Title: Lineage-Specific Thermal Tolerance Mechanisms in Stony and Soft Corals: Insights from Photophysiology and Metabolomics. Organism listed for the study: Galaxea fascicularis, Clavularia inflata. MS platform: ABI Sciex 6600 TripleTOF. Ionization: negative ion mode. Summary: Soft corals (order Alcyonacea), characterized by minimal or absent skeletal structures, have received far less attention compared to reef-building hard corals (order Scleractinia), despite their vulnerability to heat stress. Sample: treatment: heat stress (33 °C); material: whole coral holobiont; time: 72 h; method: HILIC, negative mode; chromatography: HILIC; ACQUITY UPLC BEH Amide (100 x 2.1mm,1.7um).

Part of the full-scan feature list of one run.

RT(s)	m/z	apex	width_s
358	412.991	1.5e4	9
358	888.917	1.3e4	6
358	734.438	1.3e4	7
358	847.918	1.3e4	7
358	880.904	1.2e4	8
358	910.916	9.9e3	7
358	970.914	9.7e3	7
358	283.028	9.3e3	8
358	828.423	8.9e3	7
358	429.021	7.8e3	9
358	524.966	6.3e3	7
358	652.435	6.1e3	9
358	365.031	6.1e3	13
358	963.404	5.4e3	7
358	463.009	5.0e3	9
358	597.962	4.6e3	6
358	713.429	3.9e3	5
358	566.471	3.5e3	7
359	692.935	3.2e4	9
359	990.915	3.1e4	8
359	1056.889	3.0e4	7
359	1138.887	2.6e4	6
359	835.933	2.1e4	7
359	264.015	1.8e4	9
359	921.901	1.3e4	7
359	1015.896	1.1e4	5
359	787.422	1.0e4	6
359	511.024	9.6e3	7
359	648.042	9.6e3	6
359	952.925	9.4e3	8
359	869.425	9.2e3	7
359	447.032	8.3e3	10
359	929.918	8.3e3	4
359	905.990	8.3e3	3
359	484.037	8.2e3	6
359	553.989	7.5e3	7
359	1004.404	7.3e3	6
359	200.054	6.2e3	8
359	754.008	5.4e3	4
359	1035.891	5.0e3	6
